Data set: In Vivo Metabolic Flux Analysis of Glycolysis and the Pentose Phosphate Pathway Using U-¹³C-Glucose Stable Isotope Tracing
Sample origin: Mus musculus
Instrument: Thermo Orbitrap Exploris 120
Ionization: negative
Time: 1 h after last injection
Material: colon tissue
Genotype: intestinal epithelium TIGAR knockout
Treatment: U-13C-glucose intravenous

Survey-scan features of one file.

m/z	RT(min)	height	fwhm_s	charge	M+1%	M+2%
941.136	4.85	4.0e5	3	1	32	17
273.120	4.85	3.7e5	3	-	-	-
173.009	4.85	3.5e5	7	1	16	-
134.047	4.85	2.9e5	5	-	-	-
720.072	4.85	2.4e5	3	1	21	-
306.077	4.86	1.9e6	4	-	-	-
114.056	4.86	1.7e6	1	-	-	-
179.056	4.86	1.4e6	14	-	-	-
78.959	4.86	1.0e6	3	-	-	-
290.034	4.86	7.9e5	4	-	-	-
186.060	4.86	5.5e5	2	-	-	-
115.059	4.86	3.6e5	2	-	-	-
171.006	4.86	2.6e5	3	-	-	-
187.063	4.86	2.5e5	2	-	-	-
78.958	4.86	2.2e5	3	-	-	-
859.216	4.86	1.3e6	2	1	23	11
666.143	4.86	1.3e6	3	1	16	5
881.199	4.86	1.1e6	2	1	25	-
704.098	4.86	1.1e6	3	1	19	12
202.079	4.86	8.8e5	3	1	17	-
167.046	4.86	6.4e5	2	-	-	-
682.117	4.86	4.6e5	3	1	16	17
897.172	4.86	4.4e5	2	1	23	15
311.979	4.86	3.6e5	3	-	-	-
644.160	4.86	3.4e5	2	1	15	-
88.040	4.86	3.2e5	5	-	-	-
168.989	4.86	2.8e5	21	-	-	-
152.996	4.87	1.6e6	2	1	4	-
158.046	4.87	9.7e5	1	-	-	-
111.009	4.87	5.1e5	3	-	-	-
203.087	4.87	5.0e5	3	-	-	-
215.046	4.87	3.9e5	3	-	-	-
201.071	4.87	2.9e5	3	1	18	19
200.057	4.87	2.7e5	4	-	-	-
245.114	4.87	2.7e5	2	-	-	-
159.030	4.87	2.1e5	11	-	-	-
688.124	4.87	1.3e6	3	1	18	8
133.014	4.87	1.0e6	1	-	-	-
112.052	4.87	9.3e5	12	-	-	-
243.027	4.87	7.5e5	3	1	8	-
87.009	4.87	7.4e5	4	-	-	-
919.155	4.87	5.9e5	3	1	26	10
608.150	4.87	4.7e5	3	-	-	-
925.162	4.87	4.0e5	3	-	-	-
701.078	4.87	3.2e5	3	-	-	-
277.953	4.87	2.8e5	3	-	-	-
625.257	4.87	2.6e5	3	1	32	-
134.018	4.87	2.3e5	2	-	-	-
175.025	4.88	4.8e5	5	-	-	-
307.080	4.88	2.5e5	4	-	-	-
230.997	4.88	2.0e6	3	1	8	5
239.115	4.88	1.0e6	2	1	10	-
147.030	4.89	9.4e5	2	-	-	-
101.024	4.89	4.7e5	6	-	-	-
272.007	4.89	2.3e5	2	-	-	-
597.191	4.89	2.2e5	2	1	22	-
172.958	4.89	2.1e5	2	-	-	-
134.895	4.89	8.5e5	3	-	-	-
145.014	4.89	2.6e5	4	-	-	-
116.929	4.90	2.0e6	2	-	-	-
191.020	4.90	5.8e5	5	-	-	-
310.102	4.91	5.5e5	3	1	32	23
154.062	4.91	5.3e5	2	-	-	-
101.024	4.91	5.0e5	2	-	-	-
99.009	4.91	3.6e5	3	-	-	-
326.076	4.91	2.2e5	3	1	32	18
445.131	4.91	2.9e5	3	1	19	-
87.009	4.92	5.7e5	4	-	-	-
71.014	4.92	2.6e5	3	-	-	-
88.040	4.92	2.7e5	1	-	-	-
324.094	4.93	1.9e6	3	1	14	2
116.035	4.93	3.4e5	1	-	-	-
236.078	4.93	3.2e5	3	1	7	-
175.025	4.93	2.9e5	1	-	-	-
303.033	4.93	2.3e5	2	1	15	-
85.029	4.93	2.2e5	4	-	-	-
325.015	4.93	2.2e5	2	1	17	18
195.906	4.94	4.4e5	8	-	-	-
154.062	4.95	5.5e5	4	-	-	-
117.929	4.95	3.1e5	8	-	-	-
88.040	4.95	2.4e5	1	-	-	-
201.025	4.95	3.9e5	12	-	-	-
99.009	4.95	3.0e5	3	-	-	-
146.966	4.96	3.8e5	4	-	-	-
172.958	4.96	3.8e5	7	-	-	-
88.040	4.97	2.8e5	1	-	-	-
141.017	4.98	1.3e6	11	-	-	-
272.883	4.98	5.2e5	8	-	-	-
154.062	4.98	5.9e5	2	-	-	-
146.966	4.98	4.0e5	2	-	-	-
154.947	4.99	5.5e5	8	-	-	-
134.895	5.01	1.5e6	3	-	-	-
350.040	5.01	5.8e5	2	1	13	8
448.017	5.01	2.6e5	2	1	15	-
116.929	5.02	1.8e6	2	-	-	-
366.014	5.02	4.7e5	2	1	19	9
128.035	5.02	4.5e5	2	-	-	-
695.080	5.02	4.0e5	1	1	25	-
321.130	5.02	3.2e5	1	-	-	-
679.106	5.02	3.1e5	1	1	35	-
344.032	5.02	1.6e6	4	1	13	-
657.125	5.02	1.2e6	2	1	29	12
673.099	5.02	7.8e5	2	1	33	13
334.072	5.02	6.9e5	2	1	13	-
175.025	5.02	3.6e5	6	-	-	-
133.014	5.02	9.6e5	5	-	-	-
686.099	5.02	3.5e5	4	-	-	-
980.181	5.02	3.2e5	1	1	48	-
168.989	5.02	3.0e5	5	-	-	-
964.208	5.03	3.1e5	2	1	57	-
70.572	5.03	2.5e5	2	-	-	-
160.007	5.03	1.3e6	1	-	-	-
307.980	5.04	3.7e5	6	-	-	-
128.035	5.04	1.7e6	3	1	7	-
179.046	5.04	6.9e5	3	-	-	-
637.136	5.04	3.6e5	2	-	-	-
993.183	5.04	3.3e5	2	1	59	-
73.791	5.04	3.1e5	3	-	-	-
242.078	5.04	2.8e5	3	-	-	-
323.996	5.04	2.4e5	5	-	-	-
143.046	5.05	1.7e6	2	-	-	-
210.088	5.05	9.8e5	3	1	21	-
76.520	5.05	5.5e5	3	-	-	-
231.044	5.05	2.8e5	3	-	-	-
361.996	5.05	2.4e5	3	-	-	-
669.080	5.05	2.3e5	3	-	-	-
572.232	5.05	2.1e5	4	-	-	-
304.061	5.05	2.1e5	6	-	-	-
177.034	5.05	1.2e6	4	-	-	-
574.156	5.05	7.2e5	3	1	24	-
270.082	5.05	3.5e5	3	-	-	-
638.153	5.05	2.4e5	4	-	-	-
87.009	5.06	1.5e6	4	-	-	-
112.052	5.06	1.1e6	11	-	-	-
255.082	5.06	5.5e5	3	-	-	-
193.026	5.06	3.4e5	3	-	-	-
228.099	5.06	3.3e5	2	-	-	-
209.030	5.06	2.8e5	4	-	-	-
350.069	5.06	2.7e5	3	-	-	-
197.057	5.06	2.3e5	3	-	-	-
201.071	5.06	7.7e5	3	-	-	-
134.047	5.06	4.9e5	2	-	-	-
413.081	5.06	4.2e5	5	-	-	-
72.683	5.06	3.2e5	2	-	-	-
675.121	5.07	2.1e6	4	-	-	-
72.571	5.07	1.3e6	2	-	-	-
658.156	5.07	3.8e5	2	-	-	-
326.990	5.07	3.5e5	4	-	-	-
404.007	5.07	2.9e5	5	-	-	-
998.179	5.07	2.7e5	3	1	60	-
271.086	5.07	2.2e5	2	-	-	-
165.040	5.07	7.2e5	6	-	-	-
982.206	5.07	4.1e5	3	1	55	32
231.099	5.07	2.8e5	2	-	-	-
384.972	5.07	2.6e5	36	-	-	-
614.135	5.07	1.1e6	2	1	28	-
347.053	5.07	8.1e5	3	-	-	-
691.096	5.07	7.6e5	4	1	29	-
538.083	5.07	3.7e5	3	1	29	-
349.066	5.07	3.7e5	3	-	-	-
1022.185	5.07	3.6e5	3	1	44	-
74.025	5.07	2.6e5	6	-	-	-
161.046	5.08	1.3e6	2	-	-	-
147.030	5.08	7.5e5	8	-	-	-
428.059	5.08	6.7e5	3	-	-	-
173.009	5.08	3.7e5	6	-	-	-
99.045	5.08	3.7e5	3	-	-	-
307.114	5.08	2.8e5	4	-	-	-
351.072	5.08	2.6e5	3	-	-	-
77.014	5.08	2.3e5	2	-	-	-
119.017	5.08	2.1e5	33	-	-	-
676.125	5.08	5.7e5	4	-	-	-
418.002	5.08	2.8e5	3	-	-	-
424.033	5.08	2.7e5	4	-	-	-
366.997	5.08	2.5e5	5	-	-	-
731.075	5.08	2.4e5	2	-	-	-
305.045	5.08	2.4e5	7	-	-	-
715.101	5.09	5.7e5	3	1	28	-
665.139	5.09	3.2e5	2	-	-	-
713.078	5.09	2.6e5	3	-	-	-
651.141	5.09	2.2e5	2	-	-	-
134.895	5.09	9.8e5	2	-	-	-
85.004	5.09	4.2e5	12	-	-	-
697.104	5.09	3.4e5	2	-	-	-
194.906	5.10	1.8e6	3	-	-	-
85.029	5.10	7.7e5	3	-	-	-
245.971	5.10	4.6e5	2	-	-	-
178.884	5.10	2.5e5	1	-	-	-
195.906	5.10	2.5e5	4	-	-	-
161.046	5.10	1.3e6	2	-	-	-
830.101	5.10	3.8e5	2	1	30	-
92.034	5.10	2.5e5	6	-	-	-
195.051	5.11	1.5e6	3	-	-	-
304.079	5.11	6.4e5	6	-	-	-
692.113	5.11	4.2e5	2	-	-	-
480.030	5.11	3.0e5	2	-	-	-
991.167	5.11	2.5e5	2	1	46	-
288.888	5.12	1.9e6	4	1	16	4
1009.165	5.12	5.3e5	3	1	43	-
460.025	5.12	3.8e5	4	-	-	-
270.877	5.12	3.6e5	4	-	-	-
273.120	5.12	3.0e5	2	-	-	-
578.009	5.12	2.2e5	3	-	-	-
969.185	5.12	1.1e6	4	1	42	17
190.952	5.12	1.0e6	1	-	-	-
73.567	5.12	3.4e5	1	-	-	-
562.036	5.12	3.3e5	3	-	-	-
344.968	5.12	2.2e5	3	-	-	-
86.011	5.12	4.2e5	1	-	-	-
244.960	5.12	3.1e5	2	-	-	-
124.007	5.12	2.8e5	2	-	-	-
812.050	5.13	5.8e5	3	-	-	-
684.084	5.13	3.3e5	3	1	29	-
306.981	5.13	3.2e5	2	-	-	-
393.018	5.13	2.3e5	2	-	-	-
80.963	5.13	2.3e5	2	-	-	-
382.870	5.13	6.0e5	2	-	-	-
436.893	5.13	4.1e5	3	-	-	-
908.069	5.13	3.5e5	2	-	-	-
779.111	5.13	3.2e5	2	1	27	-
283.944	5.13	2.8e5	3	-	-	-
924.042	5.13	2.7e5	3	-	-	-
188.963	5.14	1.6e6	2	-	-	-
222.978	5.14	1.3e6	2	-	-	-
652.046	5.14	1.2e6	2	1	24	9
87.009	5.14	1.2e6	1	-	-	-
102.056	5.14	1.2e6	1	-	-	-
165.040	5.14	8.7e5	1	1	7	-
147.030	5.14	8.6e5	2	-	-	-
86.011	5.14	6.6e5	2	-	-	-
545.071	5.14	5.1e5	3	-	-	-
208.916	5.14	3.3e5	3	-	-	-
760.079	5.14	2.6e5	3	-	-	-
176.890	5.14	2.5e5	3	-	-	-
197.895	5.14	1.7e6	3	-	-	-
89.024	5.14	1.1e6	17	-	-	-
211.911	5.14	7.4e5	3	1	16	-
73.567	5.14	5.8e5	2	-	-	-
425.081	5.14	4.6e5	2	1	22	-
342.911	5.15	1.1e6	3	-	-	-
194.900	5.15	8.3e5	4	-	-	-
130.042	5.15	6.7e5	1	-	-	-
198.893	5.15	4.7e5	3	-	-	-
183.970	5.15	4.6e5	1	-	-	-
180.900	5.15	4.5e5	3	-	-	-
265.934	5.15	4.5e5	2	-	-	-
253.050	5.15	4.2e5	2	-	-	-
96.969	5.15	2.8e5	2	-	-	-
250.918	5.15	2.7e5	3	-	-	-
667.118	5.15	2.2e5	3	-	-	-
220.073	5.15	2.2e5	1	-	-	-
813.054	5.15	2.2e5	3	1	43	-
796.076	5.15	1.5e6	4	1	32	-
225.062	5.15	8.2e5	8	-	-	-
179.884	5.15	5.7e5	3	-	-	-
993.656	5.15	5.1e5	2	2	106	-
284.045	5.15	2.3e5	1	-	-	-
104.063	5.16	1.6e6	1	-	-	-
307.115	5.16	1.6e6	2	1	17	-
281.984	5.16	1.2e6	2	-	-	-
221.077	5.16	7.1e5	2	-	-	-
219.070	5.16	6.1e5	2	-	-	-
282.038	5.16	5.9e5	2	-	-	-
101.024	5.16	5.6e5	14	-	-	-
175.025	5.16	5.2e5	13	-	-	-
99.009	5.16	4.0e5	10	-	-	-
220.074	5.16	3.0e5	1	-	-	-
96.969	5.16	3.0e5	3	-	-	-
204.051	5.16	2.8e5	1	-	-	-
200.056	5.16	2.7e5	2	-	-	-
285.048	5.16	2.6e5	1	-	-	-
100.934	5.16	2.0e6	1	-	-	-
218.067	5.16	1.8e6	2	-	-	-
87.009	5.16	1.5e6	2	-	-	-
129.019	5.16	1.4e6	19	-	-	-
809.155	5.16	1.4e6	2	1	43	34
831.137	5.16	7.1e5	2	-	-	-
173.009	5.16	5.8e5	11	-	-	-
266.940	5.16	5.6e5	2	-	-	-
280.021	5.16	4.1e5	2	-	-	-
184.971	5.16	3.5e5	2	-	-	-
847.110	5.16	2.9e5	2	-	-	-
139.981	5.16	2.5e5	1	-	-	-
131.045	5.16	1.3e6	2	-	-	-
245.971	5.16	1.2e6	2	-	-	-
165.960	5.16	9.4e5	2	-	-	-
105.066	5.16	5.9e5	2	-	-	-
363.038	5.16	3.9e5	3	-	-	-
225.099	5.16	3.2e5	2	-	-	-
974.103	5.16	3.0e5	2	-	-	-
315.081	5.17	1.5e6	2	-	-	-
165.040	5.17	1.3e6	5	-	-	-
958.129	5.17	7.9e5	2	1	34	-
541.117	5.17	6.3e5	3	-	-	-
168.028	5.17	6.0e5	2	-	-	-
316.084	5.17	5.7e5	2	-	-	-
694.128	5.17	5.6e5	3	1	51	-
408.976	5.17	5.1e5	3	-	-	-
331.055	5.17	4.5e5	2	-	-	-
227.961	5.17	4.2e5	2	-	-	-
578.124	5.17	4.0e5	4	-	-	-
238.039	5.17	2.9e5	2	-	-	-
298.130	5.17	2.7e5	8	-	-	-
687.107	5.17	2.6e5	2	-	-	-
132.049	5.17	2.4e5	1	-	-	-
426.987	5.17	1.5e6	2	-	-	-
442.073	5.17	1.4e6	1	-	-	-
795.198	5.17	1.4e6	3	-	-	-
134.047	5.17	9.2e5	7	-	-	-
407.013	5.17	7.6e5	2	-	-	-
298.024	5.17	4.7e5	5	-	-	-
134.018	5.17	3.7e5	3	-	-	-
458.047	5.18	5.3e5	2	-	-	-
272.735	5.18	3.1e5	2	-	-	-
607.022	5.18	3.0e5	4	-	-	-
241.012	5.18	1.7e6	3	-	-	-
110.984	5.18	7.1e5	2	-	-	-
735.177	5.18	5.1e5	2	1	52	-
589.040	5.18	5.0e5	2	-	-	-
272.732	5.18	4.4e5	2	-	-	-
265.148	5.18	4.2e5	6	-	-	-
279.058	5.18	3.2e5	2	-	-	-
78.958	5.19	9.9e5	3	-	-	-
620.101	5.19	8.2e5	4	-	-	-
796.201	5.19	3.9e5	3	-	-	-
542.121	5.19	2.5e5	2	-	-	-
882.069	5.19	2.3e5	2	-	-	-
859.085	5.19	1.5e6	2	1	24	-
201.071	5.19	1.4e6	4	-	-	-
135.030	5.19	5.6e5	4	-	-	-
135.040	5.19	5.0e5	2	-	-	-
290.034	5.19	4.5e5	5	-	-	-
333.005	5.19	3.4e5	3	-	-	-
273.303	5.19	2.7e5	3	-	-	-
179.056	5.20	1.0e6	26	-	-	-
193.026	5.20	7.8e5	3	-	-	-
203.082	5.20	6.6e5	4	-	-	-
158.939	5.20	5.0e5	13	-	-	-
112.012	5.20	4.7e5	8	-	-	-
273.343	5.20	4.6e5	2	-	-	-
876.149	5.20	4.6e5	2	-	-	-
74.025	5.20	2.7e5	2	-	-	-
194.030	5.20	2.2e5	2	-	-	-
878.046	5.20	2.2e5	1	-	-	-
865.092	5.20	1.1e6	2	-	-	-
881.067	5.20	1.1e6	2	-	-	-
351.015	5.20	8.7e5	3	-	-	-
444.031	5.20	7.3e5	2	-	-	-
571.029	5.20	6.2e5	2	-	-	-
314.019	5.21	1.4e6	5	-	-	-
608.150	5.21	9.0e5	2	-	-	-
114.020	5.21	8.5e5	2	-	-	-
278.034	5.21	5.2e5	6	-	-	-
450.940	5.21	3.3e5	2	-	-	-
724.085	5.21	3.2e5	2	-	-	-
248.969	5.21	2.6e5	1	-	-	-
91.050	5.21	2.2e5	3	-	-	-
90.047	5.21	5.0e5	2	-	-	-
75.009	5.21	5.1e5	6	-	-	-
602.103	5.21	3.9e5	4	-	-	-
450.040	5.21	3.8e5	1	-	-	-
466.013	5.21	3.6e5	1	-	-	-
266.940	5.21	3.3e5	2	-	-	-
384.971	5.21	2.4e5	12	-	-	-
231.062	5.22	1.9e6	2	1	8	-
89.044	5.22	1.6e6	2	-	-	-
115.921	5.22	1.3e6	2	-	-	-
71.014	5.22	9.9e5	4	-	-	-
114.020	5.22	9.8e5	2	-	-	-
147.030	5.22	9.6e5	3	1	9	-
231.955	5.22	5.3e5	4	1	20	-
269.088	5.22	3.4e5	2	-	-	-
320.987	5.22	3.3e5	4	-	-	-
125.965	5.22	1.2e6	2	1	13	-
143.976	5.22	1.1e6	3	1	17	-
301.065	5.22	4.3e5	5	-	-	-
247.971	5.22	3.0e5	8	1	26	47
296.008	5.22	2.3e5	6	-	-	-
304.079	5.22	2.2e5	2	-	-	-
288.053	5.23	9.2e5	3	-	-	-
99.926	5.23	4.0e5	4	-	-	-
84.939	5.23	4.0e5	3	-	-	-
406.002	5.23	3.7e5	3	-	-	-
309.032	5.23	3.5e5	3	-	-	-
308.083	5.23	3.2e5	3	1	31	-
283.130	5.23	3.1e5	2	-	-	-
101.934	5.23	2.3e5	3	-	-	-
272.883	5.23	8.8e5	4	-	-	-
289.057	5.23	4.3e5	3	-	-	-
303.024	5.23	3.6e5	3	-	-	-
346.987	5.23	3.2e5	3	1	32	20
331.014	5.23	2.6e5	3	-	-	-
272.054	5.23	2.4e5	3	-	-	-
133.014	5.24	1.5e6	15	-	-	-
89.044	5.24	1.0e6	2	-	-	-
71.014	5.24	6.2e5	2	-	-	-
265.083	5.24	3.9e5	2	1	14	-
325.991	5.24	2.3e5	4	-	-	-
344.032	5.24	2.7e5	5	-	-	-
328.059	5.25	6.3e5	5	-	-	-
